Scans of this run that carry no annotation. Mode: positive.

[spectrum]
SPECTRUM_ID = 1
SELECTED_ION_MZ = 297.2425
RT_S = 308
Peak: 80.8956, Intensity: 0.44
Peak: 88.0747, Intensity: 0.38
Peak: 95.0835, Intensity: 0.40
Peak: 99.0795, Intensity: 0.72
Peak: 101.0594, Intensity: 0.51
Peak: 105.0701, Intensity: 0.43
Peak: 109.0996, Intensity: 0.56
Peak: 111.0780, Intensity: 0.38
Peak: 114.0623, Intensity: 0.38
Peak: 121.0292, Intensity: 0.41
Peak: 121.1008, Intensity: 0.62
Peak: 131.0884, Intensity: 0.42
Peak: 133.0645, Intensity: 0.44
Peak: 135.1145, Intensity: 0.41
Peak: 135.1293, Intensity: 0.81
Peak: 141.1298, Intensity: 1.00
Peak: 144.9872, Intensity: 0.42
Peak: 154.0822, Intensity: 0.48
Peak: 157.0649, Intensity: 0.48
Peak: 163.0747, Intensity: 0.52
Peak: 163.1110, Intensity: 0.73
Peak: 167.1104, Intensity: 0.62
Peak: 168.1089, Intensity: 0.47
Peak: 181.1576, Intensity: 0.38
Peak: 193.1689, Intensity: 0.40
Peak: 193.8704, Intensity: 0.44
Peak: 228.1090, Intensity: 0.48
Peak: 233.2245, Intensity: 0.74
Peak: 260.1935, Intensity: 0.40
Peak: 261.1499, Intensity: 0.39
Peak: 261.2170, Intensity: 0.49
Peak: 277.2198, Intensity: 0.55
Peak: 277.2274, Intensity: 0.48
Peak: 278.2098, Intensity: 0.52
Peak: 279.2307, Intensity: 0.78
Peak: 280.2361, Intensity: 0.67

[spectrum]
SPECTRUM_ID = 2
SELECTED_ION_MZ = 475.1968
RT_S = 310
Peak: 99.9851, Intensity: 0.06
Peak: 105.0340, Intensity: 0.21
Peak: 117.0898, Intensity: 0.66
Peak: 118.1035, Intensity: 0.06
Peak: 131.0702, Intensity: 0.06
Peak: 149.0594, Intensity: 1.00
Peak: 150.0642, Intensity: 0.09
Peak: 163.0770, Intensity: 0.11
Peak: 173.1337, Intensity: 0.06
Peak: 175.1114, Intensity: 0.07
Peak: 182.1166, Intensity: 0.06
Peak: 193.0879, Intensity: 0.36
Peak: 194.0882, Intensity: 0.14
Peak: 194.1327, Intensity: 0.06
Peak: 195.1206, Intensity: 0.06
Peak: 207.0600, Intensity: 0.09
Peak: 211.0971, Intensity: 0.06
Peak: 212.0959, Intensity: 0.06
Peak: 227.1262, Intensity: 0.06
Peak: 245.0767, Intensity: 0.06
Peak: 246.1422, Intensity: 0.06
Peak: 265.1116, Intensity: 0.07
Peak: 278.0813, Intensity: 0.06
Peak: 280.2401, Intensity: 0.06
Peak: 291.1891, Intensity: 0.06
Peak: 314.2863, Intensity: 0.07
Peak: 341.1021, Intensity: 0.21
Peak: 342.1111, Intensity: 0.13
Peak: 355.1818, Intensity: 0.06
Peak: 380.1787, Intensity: 0.06
Peak: 429.3329, Intensity: 0.08
Peak: 433.2684, Intensity: 0.06
Peak: 441.3201, Intensity: 0.06
Peak: 443.3174, Intensity: 0.07
Peak: 473.2423, Intensity: 0.11
Peak: 473.3001, Intensity: 0.10

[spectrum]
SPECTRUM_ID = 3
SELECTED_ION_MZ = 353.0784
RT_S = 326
Peak: 103.0744, Intensity: 0.51
Peak: 128.0630, Intensity: 0.23
Peak: 130.0488, Intensity: 0.29
Peak: 133.0995, Intensity: 0.31
Peak: 135.0737, Intensity: 0.23
Peak: 149.0556, Intensity: 0.28
Peak: 150.0985, Intensity: 0.24
Peak: 151.0914, Intensity: 0.23
Peak: 151.1476, Intensity: 0.26
Peak: 163.0804, Intensity: 0.35
Peak: 175.1331, Intensity: 0.51
Peak: 176.1371, Intensity: 0.23
Peak: 182.1567, Intensity: 0.25
Peak: 192.0891, Intensity: 0.23
Peak: 209.1934, Intensity: 0.28
Peak: 211.0924, Intensity: 0.24
Peak: 215.1755, Intensity: 0.24
Peak: 228.1067, Intensity: 0.27
Peak: 241.1372, Intensity: 0.29
Peak: 244.1283, Intensity: 0.29
Peak: 261.1849, Intensity: 0.29
Peak: 265.1870, Intensity: 0.27
Peak: 277.2729, Intensity: 0.23
Peak: 281.2124, Intensity: 0.25
Peak: 293.1264, Intensity: 0.29
Peak: 296.2009, Intensity: 0.23
Peak: 308.1841, Intensity: 0.27
Peak: 308.2121, Intensity: 0.32
Peak: 317.2072, Intensity: 0.31
Peak: 319.2355, Intensity: 0.23
Peak: 335.1958, Intensity: 0.26
Peak: 336.2486, Intensity: 0.26
Peak: 337.2401, Intensity: 0.28
Peak: 351.1694, Intensity: 0.23
Peak: 351.2290, Intensity: 0.30
Peak: 353.0814, Intensity: 1.00

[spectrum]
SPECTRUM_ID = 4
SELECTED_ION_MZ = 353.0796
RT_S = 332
Peak: 79.0893, Intensity: 0.31
Peak: 90.0482, Intensity: 0.35
Peak: 97.0651, Intensity: 0.30
Peak: 107.0877, Intensity: 0.38
Peak: 115.1091, Intensity: 0.31
Peak: 135.1154, Intensity: 0.44
Peak: 145.0518, Intensity: 0.31
Peak: 154.1192, Intensity: 0.34
Peak: 166.1153, Intensity: 0.24
Peak: 167.0338, Intensity: 0.33
Peak: 167.1057, Intensity: 0.36
Peak: 168.1223, Intensity: 0.25
Peak: 173.1414, Intensity: 0.33
Peak: 209.1533, Intensity: 0.33
Peak: 210.1722, Intensity: 0.28
Peak: 213.1277, Intensity: 0.23
Peak: 215.0211, Intensity: 0.29
Peak: 215.1523, Intensity: 0.27
Peak: 223.1355, Intensity: 0.30
Peak: 229.1648, Intensity: 0.29
Peak: 243.1697, Intensity: 0.25
Peak: 266.2142, Intensity: 0.24
Peak: 277.2134, Intensity: 0.33
Peak: 291.2035, Intensity: 0.23
Peak: 307.1723, Intensity: 0.30
Peak: 308.2436, Intensity: 0.28
Peak: 317.2126, Intensity: 0.36
Peak: 319.2214, Intensity: 0.32
Peak: 331.3097, Intensity: 0.24
Peak: 334.2117, Intensity: 0.26
Peak: 337.2379, Intensity: 0.36
Peak: 344.2124, Intensity: 0.24
Peak: 351.1324, Intensity: 0.27
Peak: 351.2106, Intensity: 0.54
Peak: 351.2378, Intensity: 0.67
Peak: 353.0769, Intensity: 1.00

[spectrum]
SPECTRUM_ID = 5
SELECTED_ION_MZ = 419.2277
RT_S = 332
Peak: 100.0746, Intensity: 0.10
Peak: 105.0324, Intensity: 0.25
Peak: 111.0423, Intensity: 0.09
Peak: 113.0962, Intensity: 0.09
Peak: 123.0063, Intensity: 0.12
Peak: 141.0171, Intensity: 0.30
Peak: 149.0582, Intensity: 0.85
Peak: 150.0631, Intensity: 0.13
Peak: 159.0285, Intensity: 0.40
Peak: 162.0844, Intensity: 0.10
Peak: 169.0132, Intensity: 0.51
Peak: 169.0902, Intensity: 0.09
Peak: 170.0168, Intensity: 0.20
Peak: 187.0221, Intensity: 0.61
Peak: 188.0250, Intensity: 0.09
Peak: 191.1033, Intensity: 0.09
Peak: 197.0077, Intensity: 0.13
Peak: 215.0190, Intensity: 0.37
Peak: 227.9927, Intensity: 0.10
Peak: 232.2081, Intensity: 0.09
Peak: 233.1572, Intensity: 0.09
Peak: 243.0890, Intensity: 0.18
Peak: 271.0800, Intensity: 1.00
Peak: 272.0819, Intensity: 0.19
Peak: 287.1202, Intensity: 0.09
Peak: 299.1530, Intensity: 0.16
Peak: 300.1552, Intensity: 0.10
Peak: 327.1425, Intensity: 0.17
Peak: 334.1016, Intensity: 0.11
Peak: 345.1562, Intensity: 0.12
Peak: 383.3090, Intensity: 0.10
Peak: 384.2397, Intensity: 0.10
Peak: 400.0753, Intensity: 0.11
Peak: 400.2428, Intensity: 0.10
Peak: 417.2005, Intensity: 0.10
Peak: 417.3041, Intensity: 0.09

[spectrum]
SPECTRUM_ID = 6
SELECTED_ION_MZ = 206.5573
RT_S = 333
Peak: 105.0321, Intensity: 1.00
Peak: 106.0364, Intensity: 0.21
Peak: 160.9829, Intensity: 0.20
Peak: 161.9946, Intensity: 0.16
Peak: 166.0871, Intensity: 0.12
Peak: 179.0022, Intensity: 0.31
Peak: 180.0622, Intensity: 0.22
Peak: 189.1472, Intensity: 0.20
Peak: 191.0987, Intensity: 0.14
Peak: 195.0494, Intensity: 0.26
Peak: 195.1817, Intensity: 0.13
Peak: 197.0124, Intensity: 0.29
Peak: 201.0065, Intensity: 0.12
Peak: 204.0504, Intensity: 0.10

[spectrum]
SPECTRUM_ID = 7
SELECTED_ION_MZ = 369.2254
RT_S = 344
Peak: 114.1047, Intensity: 0.09
Peak: 122.1010, Intensity: 0.09
Peak: 126.1225, Intensity: 0.08
Peak: 127.0708, Intensity: 0.09
Peak: 131.0884, Intensity: 0.09
Peak: 135.0831, Intensity: 0.11
Peak: 135.1178, Intensity: 0.07
Peak: 147.0819, Intensity: 0.08
Peak: 175.1245, Intensity: 0.09
Peak: 179.1438, Intensity: 0.07
Peak: 183.1348, Intensity: 0.08
Peak: 195.0679, Intensity: 0.07
Peak: 199.1115, Intensity: 0.07
Peak: 203.1627, Intensity: 0.07
Peak: 205.1907, Intensity: 0.08
Peak: 213.0756, Intensity: 0.08
Peak: 213.0959, Intensity: 0.08
Peak: 216.1449, Intensity: 0.08
Peak: 227.1352, Intensity: 0.10
Peak: 228.1309, Intensity: 0.09
Peak: 237.1658, Intensity: 0.09
Peak: 241.0819, Intensity: 0.08
Peak: 250.1503, Intensity: 0.09
Peak: 262.1466, Intensity: 0.07
Peak: 272.7701, Intensity: 0.08
Peak: 273.1806, Intensity: 0.08
Peak: 312.8185, Intensity: 0.07
Peak: 327.1907, Intensity: 0.09
Peak: 337.0841, Intensity: 0.09
Peak: 347.1804, Intensity: 0.07
Peak: 352.2377, Intensity: 0.09
Peak: 353.1692, Intensity: 0.07
Peak: 353.2552, Intensity: 0.10
Peak: 367.2064, Intensity: 0.20
Peak: 367.2519, Intensity: 0.15
Peak: 369.2228, Intensity: 1.00

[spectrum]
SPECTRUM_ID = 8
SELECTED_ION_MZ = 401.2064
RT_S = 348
Peak: 90.0559, Intensity: 0.05
Peak: 99.0452, Intensity: 0.04
Peak: 113.0978, Intensity: 0.04
Peak: 132.1055, Intensity: 0.05
Peak: 139.0651, Intensity: 0.04
Peak: 149.0613, Intensity: 0.05
Peak: 163.0755, Intensity: 0.07
Peak: 165.1535, Intensity: 0.05
Peak: 169.1017, Intensity: 0.04
Peak: 170.1517, Intensity: 0.05
Peak: 171.0787, Intensity: 0.04
Peak: 175.0956, Intensity: 0.04
Peak: 177.0596, Intensity: 0.05
Peak: 181.0372, Intensity: 0.04
Peak: 189.1609, Intensity: 0.05
Peak: 205.1993, Intensity: 0.04
Peak: 227.1532, Intensity: 0.04
Peak: 251.0629, Intensity: 0.04
Peak: 255.7779, Intensity: 0.04
Peak: 271.0712, Intensity: 0.08
Peak: 289.0781, Intensity: 0.06
Peak: 292.1372, Intensity: 0.04
Peak: 299.1747, Intensity: 0.04
Peak: 320.2631, Intensity: 0.05
Peak: 323.1796, Intensity: 0.05
Peak: 334.1526, Intensity: 0.04
Peak: 345.1394, Intensity: 0.14
Peak: 346.1454, Intensity: 0.06
Peak: 346.1599, Intensity: 0.05
Peak: 356.2917, Intensity: 0.05
Peak: 367.3055, Intensity: 0.04
Peak: 380.2137, Intensity: 0.04
Peak: 385.3122, Intensity: 0.05
Peak: 399.0783, Intensity: 0.07
Peak: 399.3075, Intensity: 0.07
Peak: 401.2069, Intensity: 1.00

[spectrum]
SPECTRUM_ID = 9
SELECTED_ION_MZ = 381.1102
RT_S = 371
Peak: 90.0104, Intensity: 0.08
Peak: 96.0550, Intensity: 0.06
Peak: 103.0373, Intensity: 0.05
Peak: 123.0825, Intensity: 0.06
Peak: 127.1110, Intensity: 0.06
Peak: 135.1246, Intensity: 0.06
Peak: 139.1119, Intensity: 0.08
Peak: 143.0857, Intensity: 0.17
Peak: 175.0192, Intensity: 0.05
Peak: 177.1135, Intensity: 0.07
Peak: 179.1111, Intensity: 0.05
Peak: 209.9906, Intensity: 0.06
Peak: 219.1713, Intensity: 0.05
Peak: 228.1788, Intensity: 0.06
Peak: 237.2154, Intensity: 0.08
Peak: 240.0705, Intensity: 0.07
Peak: 240.1968, Intensity: 0.07
Peak: 256.9203, Intensity: 0.05
Peak: 257.0732, Intensity: 0.06
Peak: 266.2044, Intensity: 0.06
Peak: 267.2368, Intensity: 0.06
Peak: 294.1970, Intensity: 0.05
Peak: 297.1699, Intensity: 0.07
Peak: 298.2228, Intensity: 0.07
Peak: 302.7333, Intensity: 0.05
Peak: 335.3380, Intensity: 0.06
Peak: 339.1491, Intensity: 0.07
Peak: 351.7360, Intensity: 0.07
Peak: 353.1727, Intensity: 0.05
Peak: 362.3040, Intensity: 0.08
Peak: 363.3105, Intensity: 0.05
Peak: 364.3245, Intensity: 0.08
Peak: 366.4295, Intensity: 0.08
Peak: 379.1521, Intensity: 0.06
Peak: 379.2179, Intensity: 0.07
Peak: 381.1091, Intensity: 1.00

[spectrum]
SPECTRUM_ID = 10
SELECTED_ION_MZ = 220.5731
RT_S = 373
Peak: 95.0855, Intensity: 0.19
Peak: 105.0325, Intensity: 1.00
Peak: 160.9917, Intensity: 0.11
Peak: 161.0966, Intensity: 0.16
Peak: 163.0776, Intensity: 0.50
Peak: 176.0176, Intensity: 0.09
Peak: 179.0062, Intensity: 0.19
Peak: 184.1397, Intensity: 0.14
Peak: 197.0138, Intensity: 0.37
Peak: 203.0949, Intensity: 0.21
Peak: 203.1770, Intensity: 0.19
Peak: 209.0713, Intensity: 0.24
Peak: 215.0232, Intensity: 0.33
Peak: 215.1264, Intensity: 0.13
Peak: 218.0663, Intensity: 0.20

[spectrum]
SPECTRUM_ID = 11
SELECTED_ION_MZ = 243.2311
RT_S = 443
Peak: 81.0674, Intensity: 0.06
Peak: 85.1008, Intensity: 0.20
Peak: 89.0567, Intensity: 0.14
Peak: 90.0631, Intensity: 0.10
Peak: 97.1001, Intensity: 0.06
Peak: 98.1036, Intensity: 0.10
Peak: 99.1182, Intensity: 0.09
Peak: 103.0755, Intensity: 0.21
Peak: 109.1047, Intensity: 0.07
Peak: 111.1155, Intensity: 0.09
Peak: 112.0772, Intensity: 0.09
Peak: 117.0929, Intensity: 0.11
Peak: 120.0795, Intensity: 0.06
Peak: 121.1012, Intensity: 0.10
Peak: 125.0907, Intensity: 0.08
Peak: 125.1352, Intensity: 0.12
Peak: 129.0885, Intensity: 0.07
Peak: 131.1067, Intensity: 0.09
Peak: 145.1234, Intensity: 0.08
Peak: 151.9819, Intensity: 0.07
Peak: 153.1285, Intensity: 0.07
Peak: 155.1052, Intensity: 0.07
Peak: 164.1456, Intensity: 0.07
Peak: 173.1490, Intensity: 0.07
Peak: 181.1599, Intensity: 0.09
Peak: 187.1705, Intensity: 0.10
Peak: 189.1113, Intensity: 0.06
Peak: 189.1714, Intensity: 0.07
Peak: 199.2065, Intensity: 0.07
Peak: 205.2102, Intensity: 0.06
Peak: 207.1369, Intensity: 0.06
Peak: 207.2456, Intensity: 0.08
Peak: 219.7629, Intensity: 0.07
Peak: 233.2327, Intensity: 0.10
Peak: 237.7994, Intensity: 0.06
Peak: 243.2315, Intensity: 1.00

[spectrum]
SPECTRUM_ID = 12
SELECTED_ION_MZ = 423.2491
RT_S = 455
Peak: 124.0615, Intensity: 0.19
Peak: 134.9837, Intensity: 0.27
Peak: 137.1308, Intensity: 0.16
Peak: 149.0220, Intensity: 0.15
Peak: 152.9944, Intensity: 0.23
Peak: 153.1214, Intensity: 0.13
Peak: 162.9807, Intensity: 0.41
Peak: 172.1424, Intensity: 0.13
Peak: 178.1043, Intensity: 0.13
Peak: 180.1342, Intensity: 0.14
Peak: 180.8286, Intensity: 0.15
Peak: 180.9895, Intensity: 1.00
Peak: 181.9891, Intensity: 0.19
Peak: 182.9922, Intensity: 0.14
Peak: 191.1564, Intensity: 0.14
Peak: 195.1289, Intensity: 0.16
Peak: 198.9977, Intensity: 0.30
Peak: 213.1626, Intensity: 0.14
Peak: 227.1322, Intensity: 0.13
Peak: 237.0512, Intensity: 0.29
Peak: 251.1604, Intensity: 0.14
Peak: 287.2654, Intensity: 0.13
Peak: 292.2357, Intensity: 0.15
Peak: 293.1137, Intensity: 0.40
Peak: 294.1196, Intensity: 0.14
Peak: 333.2229, Intensity: 0.13
Peak: 349.1741, Intensity: 0.17
Peak: 367.1892, Intensity: 0.20
Peak: 368.1974, Intensity: 0.18
Peak: 378.3360, Intensity: 0.14
Peak: 382.2862, Intensity: 0.13
Peak: 385.3078, Intensity: 0.27
Peak: 386.3103, Intensity: 0.16
Peak: 405.3556, Intensity: 0.21
Peak: 421.3206, Intensity: 0.31
Peak: 423.2505, Intensity: 0.51

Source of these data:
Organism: Homo sapiens
Instrument: maXis
Preparation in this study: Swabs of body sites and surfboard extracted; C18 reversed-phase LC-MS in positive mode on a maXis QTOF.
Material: surfboard surface swab
Method: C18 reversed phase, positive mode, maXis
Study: Surferbiome Ireland
